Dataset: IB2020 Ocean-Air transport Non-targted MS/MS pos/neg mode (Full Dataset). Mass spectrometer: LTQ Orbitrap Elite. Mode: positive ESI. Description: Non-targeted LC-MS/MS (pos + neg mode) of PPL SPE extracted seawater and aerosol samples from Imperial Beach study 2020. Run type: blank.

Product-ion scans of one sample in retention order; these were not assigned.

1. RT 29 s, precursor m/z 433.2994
50.046(0.05); 96.045(0.05); 110.929(0.05); 151.085(0.05); 160.076(0.06); 197.011(0.14); 213.005(0.22); 214.985(0.23); 229.001(1.00); 232.996(0.21); 238.171(0.06); 247.012(0.50); 248.990(0.15); 267.089(0.26); 268.110(0.06); 281.104(0.20); 283.084(0.24); 297.099(0.17); 299.080(0.21); 301.092(0.11); 302.978(0.06); 316.883(0.06); 348.286(0.06); 360.395(0.06); 378.706(0.07); 398.885(0.06); 433.297(0.31)

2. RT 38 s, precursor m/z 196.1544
62.040(0.07); 67.915(0.05); 74.054(0.06); 79.940(0.06); 89.059(0.11); 90.025(0.06); 131.973(0.08); 134.089(0.06); 172.991(0.33); 176.979(0.14); 184.001(0.34); 190.996(1.00)

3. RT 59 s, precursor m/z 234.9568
78.064(0.06); 111.054(0.24); 113.963(0.24); 115.003(0.05); 131.974(0.34); 133.874(0.05); 149.106(0.05); 149.832(0.05); 151.039(0.51); 159.011(0.14); 163.006(0.06); 163.028(0.11); 167.994(0.06); 170.915(0.05); 177.022(0.11); 182.915(0.08); 189.044(0.11); 193.122(0.08); 193.930(0.13); 207.032(1.00); 207.053(0.68); 211.941(0.55); 214.870(0.06); 214.915(0.09); 224.926(0.20); 225.065(0.14); 226.896(0.08); 229.904(0.06); 229.927(0.66); 230.048(0.06)

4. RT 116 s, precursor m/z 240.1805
66.985(0.03); 89.059(0.03); 102.056(0.03); 104.022(0.02); 120.835(0.03); 133.086(0.03); 136.904(0.49); 148.987(0.03); 154.914(0.05); 155.013(0.03); 188.920(0.15); 198.133(0.03); 198.903(0.05); 206.931(0.13); 216.890(0.05); 216.915(1.00); 217.015(0.27); 229.921(0.03); 234.900(0.13); 234.925(0.09); 235.026(0.07)

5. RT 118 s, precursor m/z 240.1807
56.920(0.03); 59.918(0.02); 63.910(0.03); 64.047(0.03); 69.880(0.03); 84.938(0.03); 86.891(0.03); 110.120(0.03); 125.959(0.03); 136.904(0.53); 148.990(0.03); 174.846(0.03); 188.920(0.18); 200.968(0.03); 206.930(0.11); 216.006(0.03); 216.895(0.03); 216.915(1.00); 217.016(0.29); 222.019(0.03); 229.922(0.03); 234.900(0.15); 234.925(0.10); 235.025(0.07)

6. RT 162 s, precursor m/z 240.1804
77.032(0.03); 117.987(0.04); 136.904(0.42); 150.085(0.03); 154.916(0.04); 161.187(0.03); 188.920(0.13); 198.903(0.04); 206.932(0.07); 216.892(0.06); 216.915(1.00); 217.016(0.26); 229.923(0.09); 234.901(0.16); 234.926(0.13); 235.025(0.06); 240.178(0.19)

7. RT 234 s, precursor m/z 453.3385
114.091(0.04); 209.165(0.09); 226.191(0.02); 227.175(0.02); 228.160(0.05); 321.264(0.02); 322.248(0.34); 339.275(0.02); 340.259(0.08); 435.332(0.97); 453.343(1.00)

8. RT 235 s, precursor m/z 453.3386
55.968(0.03); 63.901(0.03); 65.039(0.03); 70.916(0.04); 82.958(0.04); 85.959(0.03); 132.913(0.04); 141.082(0.03); 153.936(0.04); 160.071(0.04); 209.165(0.12); 227.178(0.04); 275.018(0.04); 311.148(0.04); 322.251(0.24); 386.885(0.04); 435.332(0.83); 453.343(1.00)

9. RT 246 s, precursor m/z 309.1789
85.084(0.01); 159.969(0.01); 185.136(0.26); 186.140(0.32); 187.142(0.32); 277.153(0.02); 309.179(1.00)

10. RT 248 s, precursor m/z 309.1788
159.969(0.01); 185.136(0.27); 186.140(0.35); 187.142(0.31); 277.153(0.01); 309.178(1.00)

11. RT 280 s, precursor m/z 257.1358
54.046(0.02); 76.003(0.02); 83.917(0.02); 87.070(0.02); 91.013(0.02); 137.887(0.02); 141.110(0.02); 212.792(0.03); 213.905(0.04); 241.811(0.02); 251.885(0.06); 257.136(1.00)

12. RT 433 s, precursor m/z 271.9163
51.013(0.21); 55.086(0.31); 66.971(0.21); 107.141(0.27); 138.819(0.25); 159.968(0.47); 163.921(0.22); 192.910(0.42); 210.920(0.91); 220.905(0.51); 234.759(0.20); 238.915(0.99); 248.878(0.32); 248.899(0.35); 249.111(0.25); 259.163(0.23); 266.912(1.00); 269.316(0.23)

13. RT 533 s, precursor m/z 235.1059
111.053(0.22); 151.039(0.57); 152.042(0.02); 235.106(1.00)

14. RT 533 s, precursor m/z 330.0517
289.024(0.04); 307.036(1.00); 308.038(0.08); 325.046(0.49); 326.049(0.04); 330.051(0.15)

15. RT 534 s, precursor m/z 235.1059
111.053(0.18); 151.039(0.47); 152.042(0.02); 235.106(1.00)

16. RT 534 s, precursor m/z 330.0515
289.024(0.04); 307.035(0.85); 325.046(1.00); 330.051(0.17)

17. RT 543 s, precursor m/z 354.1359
156.995(0.06); 175.005(0.39); 190.999(0.03); 193.016(0.03); 198.021(0.06); 200.984(0.04); 218.995(1.00); 237.005(0.39); 242.011(0.21); 260.020(0.02); 331.120(0.06); 349.129(0.04)

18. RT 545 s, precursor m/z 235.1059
111.053(0.17); 151.039(0.47); 235.106(1.00)

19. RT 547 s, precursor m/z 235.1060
111.053(0.17); 151.039(0.46); 235.106(1.00)

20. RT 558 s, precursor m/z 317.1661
116.957(0.02); 153.102(0.03); 154.108(0.34); 155.112(0.03); 156.115(0.03); 170.085(0.13); 171.089(0.05); 172.081(0.53); 183.082(0.01); 186.165(0.03); 285.110(0.01); 317.168(1.00)

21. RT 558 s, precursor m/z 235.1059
111.053(0.17); 151.039(0.47); 235.106(1.00)

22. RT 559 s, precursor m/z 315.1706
114.961(0.03); 153.102(0.03); 154.108(0.35); 155.112(0.02); 170.086(0.67); 171.089(0.04); 181.087(0.02); 186.165(0.03); 315.171(1.00)

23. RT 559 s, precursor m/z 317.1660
116.957(0.03); 153.102(0.03); 154.108(0.34); 155.112(0.03); 156.114(0.03); 170.085(0.13); 171.089(0.05); 172.081(0.53); 183.081(0.01); 186.164(0.03); 317.168(1.00)

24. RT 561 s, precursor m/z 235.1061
111.053(0.17); 151.039(0.46); 235.106(1.00)

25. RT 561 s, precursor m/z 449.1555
50.971(0.04); 68.952(0.04); 78.056(0.04); 85.867(0.04); 88.902(0.04); 90.935(0.05); 152.848(0.04); 210.838(0.04); 249.791(0.04); 315.140(0.04); 325.848(0.04); 352.882(0.04); 363.714(0.04); 363.825(0.04); 376.433(0.05); 383.097(0.15); 403.124(0.21); 408.131(0.07); 421.133(1.00); 426.138(0.48); 444.149(0.47)

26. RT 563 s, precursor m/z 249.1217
60.924(0.02); 77.001(0.02); 111.053(0.40); 142.901(0.02); 145.980(0.02); 149.992(0.03); 151.039(0.02); 165.054(0.30); 193.122(0.31); 205.016(0.03); 225.926(0.06); 243.852(0.07); 249.122(1.00)

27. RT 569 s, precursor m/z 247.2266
85.080(0.03); 97.893(0.02); 124.086(0.23); 203.038(0.02); 208.883(0.26); 215.901(0.03); 219.090(0.06); 226.893(1.00); 236.878(0.08); 237.100(0.04); 244.904(0.03)

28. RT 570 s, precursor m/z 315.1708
114.961(0.03); 115.967(0.01); 153.102(0.03); 154.108(0.32); 170.085(0.60); 181.086(0.02); 186.164(0.03); 283.114(0.02); 315.170(1.00)

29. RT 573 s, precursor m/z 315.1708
114.961(0.04); 115.968(0.01); 153.102(0.03); 154.108(0.35); 170.085(0.60); 181.087(0.02); 186.165(0.03); 283.114(0.02); 315.170(1.00)

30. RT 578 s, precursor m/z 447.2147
185.041(0.02); 185.153(0.05); 215.052(0.09); 245.063(0.12); 275.073(0.08); 297.167(0.02); 327.177(0.47); 357.187(0.22); 387.198(0.43); 417.208(0.52); 447.219(1.00)

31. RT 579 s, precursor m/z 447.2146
103.038(0.02); 155.142(0.01); 185.041(0.02); 185.153(0.03); 215.052(0.09); 245.062(0.12); 275.073(0.06); 297.166(0.01); 327.177(0.51); 357.187(0.22); 387.198(0.37); 417.208(0.55); 447.219(1.00)

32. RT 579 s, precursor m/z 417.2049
155.142(0.02); 185.041(0.03); 185.153(0.06); 215.052(0.08); 245.063(0.08); 297.166(0.03); 327.177(0.72); 357.187(0.29); 387.198(0.53); 417.208(1.00)

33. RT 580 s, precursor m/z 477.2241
53.026(0.05); 103.039(0.02); 171.930(0.01); 185.042(0.02); 185.153(0.03); 186.015(0.01); 190.027(0.01); 215.053(0.09); 245.063(0.15); 268.046(0.01); 275.073(0.12); 305.085(0.07); 327.177(0.32); 357.188(0.13); 387.198(0.26); 397.164(0.03); 417.209(0.49); 447.219(0.52); 447.267(0.01); 477.229(1.00)

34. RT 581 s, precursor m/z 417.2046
185.041(0.03); 185.154(0.05); 215.052(0.09); 245.063(0.07); 297.166(0.03); 327.177(0.78); 357.187(0.27); 387.198(0.59); 417.208(1.00)

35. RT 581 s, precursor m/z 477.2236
53.026(0.05); 89.059(0.01); 95.968(0.01); 103.039(0.02); 127.959(0.01); 138.117(0.01); 148.036(0.01); 185.041(0.02); 185.152(0.03); 215.052(0.09); 245.063(0.14); 262.222(0.01); 264.827(0.01); 275.073(0.12); 297.167(0.02); 305.085(0.05); 327.177(0.32); 357.188(0.14); 387.198(0.29); 417.156(0.01); 417.209(0.50); 431.050(0.04); 447.219(0.52); 448.652(0.01); 449.062(0.04); 477.230(1.00)

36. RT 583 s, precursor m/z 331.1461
64.904(0.03); 72.040(0.03); 97.074(0.03); 127.120(0.03); 133.853(0.03); 144.040(0.04); 145.991(0.10); 154.108(0.23); 164.001(0.44); 170.085(0.38); 179.053(0.31); 186.164(0.29); 202.142(0.54); 234.115(0.08); 279.243(0.03); 331.145(1.00)

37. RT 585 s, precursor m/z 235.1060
111.053(0.17); 151.039(0.49); 235.106(1.00)

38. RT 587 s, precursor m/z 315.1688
114.961(0.03); 153.102(0.03); 154.108(0.32); 170.085(0.61); 181.086(0.02); 186.165(0.03); 187.112(0.02); 283.113(0.02); 315.170(1.00)

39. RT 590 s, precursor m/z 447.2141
83.103(0.01); 103.039(0.02); 185.043(0.03); 185.153(0.05); 215.052(0.10); 245.062(0.14); 275.073(0.10); 297.168(0.03); 327.177(0.48); 357.188(0.19); 387.198(0.42); 417.208(0.52); 447.219(1.00)

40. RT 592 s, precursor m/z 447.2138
103.038(0.01); 137.826(0.01); 155.142(0.01); 185.042(0.01); 185.153(0.05); 215.052(0.10); 245.063(0.13); 275.073(0.07); 297.167(0.04); 327.177(0.48); 357.188(0.21); 368.936(0.01); 387.198(0.43); 417.208(0.52); 447.219(1.00)
